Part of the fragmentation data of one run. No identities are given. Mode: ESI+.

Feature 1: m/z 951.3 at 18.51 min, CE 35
810.9 999
594.2 821
819.5 781
775.4 751

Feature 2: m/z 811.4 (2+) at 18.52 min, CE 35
736.8 999
680.2 528
737.5 363
788.5 244
1165.5 213
681.0 175
666.4 175
793.7 125
722.8 122
1222.5 99
1164.6 91
1066.5 77
1166.7 63
727.9 52
1065.4 45
1221.6 45

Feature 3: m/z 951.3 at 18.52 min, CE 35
412.1 999
815.8 745
787.1 614
751.4 395
811.1 359

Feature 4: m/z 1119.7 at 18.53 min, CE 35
1084.7 999
1007.7 480
1037.2 386
787.2 340
496.1 286
1028.8 206
1106.7 198
1057.7 192
1065.0 183
735.9 175
1031.5 157
626.4 156
1008.8 147
1082.9 138
957.2 111
523.4 90
962.5 89
936.7 87
1060.9 85
788.1 76
878.3 57

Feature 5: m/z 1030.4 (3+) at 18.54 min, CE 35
1008.8 999
1015.2 455
1002.8 363
975.8 285
999.6 227
1460.0 172
1462.9 172
969.4 161
997.1 151
939.0 147
1012.5 133
996.1 119
970.3 119
963.9 118
1379.0 117
1463.8 115
1009.6 103
1003.6 101
1454.6 101
1005.8 99
1408.1 99
1432.4 98
1014.6 88
1351.7 88
1010.8 86
952.0 83
967.0 78
1350.3 74

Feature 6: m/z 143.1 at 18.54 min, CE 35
125.1 999
102.2 98
122.5 61

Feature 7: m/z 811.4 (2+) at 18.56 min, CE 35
736.7 999
680.2 592
737.5 317
788.4 175
722.7 161
1165.5 160
666.2 153
681.0 138
794.1 93
1222.6 74
1164.7 70
1166.5 66
728.0 65
1066.5 64
793.3 57
723.5 54
1065.4 53
1221.5 40

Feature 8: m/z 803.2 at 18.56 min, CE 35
333.0 999
479.1 330
641.1 264
757.8 230
630.8 213
656.8 208
785.5 205
767.5 197
671.6 185
714.5 158
788.4 153
780.9 143
696.3 128
261.3 125
318.2 114
782.1 101
729.4 100
311.2 98
672.8 97
723.9 89
488.5 88
495.2 74
673.5 61
657.9 56
740.2 51
502.2 47
460.3 46
766.5 44

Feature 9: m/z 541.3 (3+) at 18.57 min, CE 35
736.2 999
736.9 559
491.3 196
509.6 117
525.7 87
497.9 60
679.9 57
582.9 45

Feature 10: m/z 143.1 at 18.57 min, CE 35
125.1 999
102.2 80
122.5 64

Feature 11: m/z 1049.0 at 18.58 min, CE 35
1027.7 999
1018.1 844
1023.9 804
1021.4 697
1033.7 532
1027.1 469
1014.5 447
994.5 392
985.2 276
1031.3 250
1008.9 247
1030.1 235
1022.0 233
973.5 224
1002.7 216
988.4 185
945.9 183
1012.0 173
1015.4 163
1029.3 160
976.2 151
992.7 142
990.8 140
982.6 135
977.4 134
1034.5 134
1019.9 123
1003.4 118

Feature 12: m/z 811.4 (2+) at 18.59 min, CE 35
736.7 999
680.3 708
737.4 276
788.3 189
1165.6 183
666.3 140
722.8 131
793.7 130
1164.6 126
1222.6 89
728.0 81
1066.5 74
1065.5 66
789.1 61
1166.6 54
667.0 44
738.0 44

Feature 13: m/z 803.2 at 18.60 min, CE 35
333.1 999
774.2 198
477.2 183
479.0 180
787.2 171
673.1 148
495.0 144
751.1 144
318.1 128
461.2 124
681.2 103
459.9 99
538.1 96
729.3 94
736.7 92
656.9 91
790.8 87
626.3 83
671.5 73
737.3 68
792.1 66
631.0 62
741.2 58
670.3 57
375.1 57
658.8 47
325.1 46
786.0 44

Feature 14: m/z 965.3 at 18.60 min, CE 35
815.3 999
883.1 926
682.2 848
765.4 596
911.1 531
516.3 525
680.3 511
711.8 505
779.5 309

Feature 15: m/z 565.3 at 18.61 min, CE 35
547.3 999
209.4 752
543.6 680
536.5 662
496.6 531
486.8 514
470.2 424
521.4 405
535.0 405
415.6 403
537.3 392
553.9 328
555.3 301
542.3 274
483.7 265
382.1 243
458.9 239
431.2 238
389.1 223
299.1 215
476.0 205
527.9 192
203.1 185
319.2 182
469.4 163
548.8 154
167.3 144
276.1 138

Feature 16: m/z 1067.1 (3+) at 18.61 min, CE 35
1029.7 999
1445.8 936
1023.9 909
1495.3 801
1346.0 718
1401.5 640
1191.8 516
1346.7 452
1018.0 414
985.7 387
781.1 381
1410.5 345
1380.5 328
1437.2 311
723.5 280
1317.6 263
1402.2 263
1446.5 260
1428.4 240
1052.5 198
628.4 195
931.1 191
818.1 189
970.9 188
743.4 186
964.5 175
1281.2 175
1386.9 169

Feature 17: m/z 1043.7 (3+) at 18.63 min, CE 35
989.3 999
1018.4 991
1012.8 893
1028.5 815
1022.5 628
1019.1 599
1483.2 488
1006.7 414
1025.9 411
1009.5 390
995.6 359
1029.4 247
983.4 243
1313.9 242
987.1 242
1428.8 240
979.9 240
1480.3 235
994.6 225
1003.3 214
1427.9 214
1493.8 208
1016.9 207
1031.8 199
992.0 197
1443.1 196
1366.9 195
935.7 186

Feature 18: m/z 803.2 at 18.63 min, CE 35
333.1 999
479.2 231
656.7 217
318.1 179
729.2 152
461.1 119
375.2 116
640.8 112
785.3 111
495.1 108
622.5 82
755.5 75
565.8 70
772.8 55
317.5 48
557.2 47
789.5 45
630.8 42
399.3 42

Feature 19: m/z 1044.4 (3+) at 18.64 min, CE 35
1019.0 999
1013.3 631
989.7 627
1029.0 590
1428.7 362
1484.2 323
958.6 290
1009.7 283
1023.5 269
1003.9 269
1006.9 227
1371.2 202
982.3 199
1362.6 197
984.2 193
969.2 186
1020.0 186
1028.2 185
977.8 184
987.3 180
1015.0 180
1022.8 178
1483.3 176
1025.4 167
1017.7 164
980.0 163
964.5 163
955.8 159

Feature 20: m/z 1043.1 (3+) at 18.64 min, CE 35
1018.1 999
1028.1 939
1003.3 524
1022.3 493
983.2 415
1025.5 409
989.1 377
1398.2 329
980.5 316
1473.7 289
1482.7 261
1370.5 237
1427.5 233
1012.0 221
1023.2 208
1008.5 207
971.5 201
1019.2 188
987.5 179
1004.7 177
939.1 177
958.0 167
952.1 158
988.4 156
985.7 156
940.8 155
1454.5 152
977.0 149

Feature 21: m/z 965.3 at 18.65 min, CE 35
902.9 999
761.3 988
884.1 959
947.1 618
896.0 561
357.1 457
769.2 428
936.3 427
671.2 418
842.4 400
818.3 320
789.4 256
628.4 227
694.2 227
949.8 226
757.9 211
555.3 201
346.2 165

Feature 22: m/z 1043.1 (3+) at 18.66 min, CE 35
1018.6 999
1012.7 657
1028.2 544
989.1 457
1009.0 397
1003.5 381
1019.8 371
1427.8 368
1483.0 325
1428.7 304
987.6 292
979.8 286
960.1 274
1025.6 268
1483.9 253
1452.6 242
986.6 241
1022.8 212
965.9 208
994.0 197
1028.9 188
973.9 184
976.7 182
1009.7 179
1361.0 174
1370.2 167
1474.1 162
964.0 159

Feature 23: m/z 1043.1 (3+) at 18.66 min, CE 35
1018.1 999
988.9 691
1028.1 652
1012.5 496
1003.5 340
1022.3 340
1008.7 340
1479.6 333
961.9 332
1427.8 305
1002.8 301
1451.9 289
1482.9 279
1370.1 271
1006.3 255
1019.6 235
963.8 219
1361.3 184
1366.4 173
969.8 164
1398.7 163
986.8 161
999.4 156
1419.1 150
1474.2 146
1317.8 144
1480.4 143
1445.5 142

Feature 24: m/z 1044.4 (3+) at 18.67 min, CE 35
1018.8 999
1028.9 966
989.7 838
1009.9 770
1013.0 673
1019.7 567
1453.2 445
1484.2 434
964.5 387
1023.4 357
1022.8 330
983.9 322
1026.1 315
1007.2 313
1429.5 298
990.5 281
1370.9 263
980.9 261
1371.7 243
1428.6 241
988.0 238
1004.2 231
1481.5 218
1373.7 199
959.4 193
981.8 192
1007.9 190
1020.6 182

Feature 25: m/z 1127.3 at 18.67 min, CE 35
1068.6 999
876.7 639
1069.4 515
1085.6 442
863.4 343
531.2 250
1097.5 235
1108.2 229
854.5 213
1067.4 120
944.0 60
1109.9 60
1064.5 55

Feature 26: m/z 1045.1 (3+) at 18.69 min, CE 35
1019.6 999
1029.5 650
990.1 472
1013.4 377
1010.6 364
1484.7 336
1430.0 335
1004.7 324
984.1 301
1026.9 297
1453.8 282
1007.0 273
961.8 259
1007.8 244
995.8 220
1015.7 218
1025.7 218
1030.2 209
1023.5 207
1363.2 206
1476.3 203
1014.2 191
1009.8 189
965.4 189
1028.7 181
1447.8 173
987.5 172
1444.4 165

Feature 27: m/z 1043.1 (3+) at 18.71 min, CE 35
1012.5 999
1009.2 793
1018.1 738
1018.8 727
989.3 655
1428.2 458
1028.2 394
1028.9 391
1452.3 341
981.0 332
1370.5 328
1026.0 322
1022.6 310
987.3 301
964.5 266
1006.4 257
1429.1 256
970.2 246
1003.6 236
1013.5 233
1483.2 225
994.4 203
1007.3 200
1373.7 179
1443.2 177
982.9 173
989.9 171
1411.2 170

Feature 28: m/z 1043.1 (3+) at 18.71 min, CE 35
1018.2 999
1012.4 752
1028.2 550
1008.8 520
1428.0 407
1482.9 394
988.9 291
1451.4 276
1480.5 258
1369.9 238
983.0 237
987.2 211
1452.1 209
1445.4 209
967.8 207
1025.8 204
1003.3 190
993.2 189
977.2 185
1474.6 173
995.4 164
1006.2 162
981.6 159
897.8 159
999.7 152
970.0 146
1023.8 144
921.2 139

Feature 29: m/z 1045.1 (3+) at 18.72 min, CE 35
1019.6 999
1029.1 460
1484.6 408
1023.7 406
1013.5 385
1029.8 367
984.4 364
990.5 340
1430.0 337
1009.9 333
1010.5 265
989.8 257
1004.8 227
1014.1 213
1015.3 193
988.2 169
1453.3 165
982.5 161
996.3 160
962.9 157
1032.5 156
1372.5 156
1485.6 155
1004.0 151
1400.2 150
975.2 141
1459.8 123
965.1 122

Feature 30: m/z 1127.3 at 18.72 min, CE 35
1099.5 999
1068.6 879
1069.5 749
1108.5 464
1109.8 339
621.5 227
1054.9 171
1110.5 113
1067.4 110

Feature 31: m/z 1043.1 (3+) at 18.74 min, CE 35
1018.4 999
1028.4 953
1012.6 569
1428.2 415
1009.1 378
1483.1 309
1003.7 285
1006.8 283
987.4 271
1014.7 264
986.6 242
983.6 240
1451.9 239
989.1 235
1022.4 229
958.2 213
1019.4 212
958.9 201
935.4 187
1475.0 187
1481.4 172
952.3 165
979.5 160
1000.1 160
1516.2 158
972.5 158
1024.3 153
970.3 153

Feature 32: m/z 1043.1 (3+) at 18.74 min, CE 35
988.9 999
1018.2 882
1028.1 653
1012.3 538
1370.3 495
1009.0 457
1483.1 455
1427.8 431
1445.3 424
1024.7 367
1006.6 323
986.4 278
1005.6 255
1492.3 239
1025.7 237
995.4 224
981.1 219
1480.1 217
1021.7 200
976.0 196
973.6 189
1452.0 181
1002.8 176
1022.5 167
1454.5 167
1346.6 157
954.3 151
1270.9 150

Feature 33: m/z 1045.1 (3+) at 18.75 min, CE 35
1019.5 999
1029.4 822
1013.5 720
990.1 700
1010.1 545
1484.8 521
1020.8 336
1018.7 302
964.9 291
988.5 272
1003.9 264
1023.4 261
971.2 252
1371.9 219
1026.7 218
1453.6 207
1007.7 203
1000.6 198
987.5 198
1025.6 176
1429.3 172
959.1 170
978.2 160
981.9 153
983.9 153
1372.7 143
995.2 138
1004.6 138

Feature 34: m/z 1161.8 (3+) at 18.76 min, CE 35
838.6 999
1064.9 612
836.9 271
1130.2 205
1000.4 178

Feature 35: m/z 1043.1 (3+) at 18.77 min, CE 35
1012.8 999
1018.2 868
1028.6 735
989.2 664
1022.5 588
1026.0 539
1018.9 535
987.0 461
1483.3 433
1009.7 389
990.0 359
1008.9 328
1007.0 311
1402.4 308
1370.9 301
969.0 299
1370.3 276
979.9 262
1484.3 260
1445.6 256
943.2 255
1017.2 254
1024.4 243
1428.2 241
995.4 231
1285.5 215
970.5 211
1452.0 210

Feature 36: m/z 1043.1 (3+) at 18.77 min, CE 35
1012.2 999
1018.1 992
988.9 738
1028.1 619
1474.2 508
1008.9 485
1022.4 429
957.8 389
1482.9 374
995.3 357
1452.0 330
1427.9 327
976.8 309
1370.1 308
983.1 287
1006.6 280
964.0 264
961.7 259
974.0 245
1393.5 206
1354.8 204
959.2 200
1398.7 199
1156.7 197
981.6 191
1016.6 188
1364.1 185
946.4 179

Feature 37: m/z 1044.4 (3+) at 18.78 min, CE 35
1028.8 999
1019.2 663
1009.6 622
989.3 564
1018.5 358
1429.2 353
1483.7 313
1012.6 291
1013.3 279
1026.0 254
1453.1 242
1025.0 229
1004.0 228
1022.9 223
990.1 222
1484.5 202
1480.5 188
1446.6 188
987.5 186
1007.5 177
1444.3 160
1006.5 158
984.1 155
964.1 148
1458.5 142
996.0 140
1000.1 127
975.9 126

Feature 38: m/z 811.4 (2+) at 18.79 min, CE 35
736.6 999
680.1 568
737.5 213
788.2 190
1164.5 157
666.1 141
1165.5 132
681.0 124
723.1 117
793.3 59
1222.6 58
1221.5 56
1065.5 55
1066.5 55
794.1 52
722.3 47
789.0 44
727.7 42

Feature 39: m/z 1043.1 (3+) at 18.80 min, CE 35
1018.5 999
1012.7 908
1028.6 882
1483.2 568
1003.6 471
1428.2 464
983.6 413
988.9 413
997.5 296
1419.2 264
999.9 247
984.7 246
1025.4 241
1370.8 235
1014.0 207
1009.4 197
1027.7 196
1022.6 192
1398.9 180
898.2 178
1475.1 178
989.6 175
1026.3 174
1451.9 173
981.2 171
970.0 167
951.8 150
1011.7 143

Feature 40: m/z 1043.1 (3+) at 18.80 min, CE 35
1018.1 999
1482.9 678
1028.4 665
1370.3 638
1027.8 568
1009.1 482
1022.4 474
1025.8 439
1012.2 418
1006.2 412
1480.4 389
986.6 373
960.1 365
1298.1 339
1427.5 332
988.8 312
1398.9 281
999.5 273
982.9 268
967.5 256
1021.3 240
1428.1 231
1002.9 225
963.7 217
1285.3 217
1402.0 211
1420.0 210
959.1 202

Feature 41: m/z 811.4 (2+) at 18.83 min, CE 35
737.0 999
736.3 745
680.4 466
679.8 382
788.1 269
1164.5 232
722.6 184
1165.5 174
666.5 127
793.6 117
681.0 116
1221.5 97
1065.5 89
1222.6 85
788.9 85
728.0 78
1066.5 71
1166.5 68
665.8 66
801.5 61
994.4 57
995.4 51
308.2 44
723.5 42

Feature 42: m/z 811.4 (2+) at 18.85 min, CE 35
736.7 999
680.2 532
737.5 310
788.5 229
1165.5 220
722.9 174
681.0 166
666.2 133
1222.5 100
793.5 97
1164.5 79
1066.4 76
728.0 72
1166.5 59

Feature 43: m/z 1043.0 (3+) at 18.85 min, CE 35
1018.3 999
1012.5 501
989.2 474
1028.2 465
1003.3 440
1482.6 376
961.0 347
1006.2 340
957.5 306
1427.8 304
979.5 299
983.3 296
1428.8 280
1008.7 222
1009.5 205
1370.9 194
1014.5 192
1354.6 190
1451.9 188
984.9 183
958.4 178
1026.0 177
964.3 160
987.5 159
935.2 158
1419.2 155
986.8 153
1446.1 143

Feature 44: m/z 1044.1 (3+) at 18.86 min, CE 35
1028.8 999
1018.8 826
1483.7 628
1009.6 486
1012.7 481
989.2 407
1020.1 377
1022.5 371
1013.3 349
1428.3 323
989.8 273
964.5 271
1003.6 257
983.5 246
1371.7 228
987.7 222
958.4 205
1411.9 199
1474.6 197
1007.3 191
1026.6 186
995.9 185
986.7 185
1445.9 182
1480.9 179
967.9 162
1431.1 162
1443.7 157

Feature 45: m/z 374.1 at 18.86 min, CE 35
195.3 999
177.2 573
356.1 221
310.0 103
283.7 97
350.9 69
262.4 54
292.8 54
338.9 53
178.3 52
360.1 52
241.1 47
164.3 42
352.3 41

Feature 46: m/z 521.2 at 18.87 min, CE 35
345.1 999
503.2 527
163.1 466
511.9 426
506.8 366
505.1 259
471.3 243
338.1 240
430.9 236
451.3 233
439.1 225
424.0 193
433.6 189
161.2 178
396.8 151
436.4 146
432.7 140
323.4 126
475.0 125
448.5 124
449.5 122
294.9 122
273.5 116
311.4 111
405.7 111
319.1 106
398.9 100
291.2 99

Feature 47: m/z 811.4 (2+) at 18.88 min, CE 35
736.7 999
680.1 527
737.4 388
788.4 204
1165.5 181
681.0 175
666.1 143
722.7 121
1164.5 99
794.0 89
1222.5 86
1066.4 80
793.3 62
1166.5 58
728.5 42

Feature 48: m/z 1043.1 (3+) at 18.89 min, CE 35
1018.4 999
989.4 899
1028.3 773
1003.6 583
1012.8 538
1009.6 402
1022.6 365
1428.2 315
979.8 302
1452.5 284
1483.7 273
1025.7 270
1483.1 266
1419.8 231
1019.2 203
974.8 201
968.2 194
1007.2 192
946.6 185
994.6 185
958.1 180
1009.0 179
1370.5 178
1393.7 175
964.4 174
1438.4 174
1012.2 173
978.2 168

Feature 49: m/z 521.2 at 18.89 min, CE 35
503.2 999
505.6 678
481.1 476
359.1 426
466.9 425
440.1 409
346.2 353
344.9 301
370.6 298
495.3 256
295.1 243
446.2 242
323.2 203
277.4 201
341.0 187
280.1 181
430.7 173
307.9 165
374.0 159
353.4 157
357.0 132
490.2 130
508.9 129
489.2 127
485.3 118
507.2 110
491.4 108
259.4 100

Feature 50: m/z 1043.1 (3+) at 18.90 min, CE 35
1018.3 999
1012.3 551
1482.5 527
1022.0 517
1027.8 495
988.7 432
986.5 426
1370.2 387
1427.4 348
982.9 343
1480.0 297
1028.6 270
995.4 266
1008.8 242
1298.2 205
1491.9 188
968.2 187
1024.9 178
1014.0 173
960.6 170
1428.0 169
959.5 153
1005.9 151
1003.3 148
1285.0 147
1398.5 147
1433.8 146
1445.2 145

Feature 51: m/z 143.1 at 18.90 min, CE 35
125.1 999
102.2 82
122.0 52

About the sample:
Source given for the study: Spinacia oleracea
Instrument: LTQ-FT (Thermo Fisher Scientific)
Sample: organism: Spinacia oleracea; tissue: leaf; cultivar: Wasesaradaakari
Data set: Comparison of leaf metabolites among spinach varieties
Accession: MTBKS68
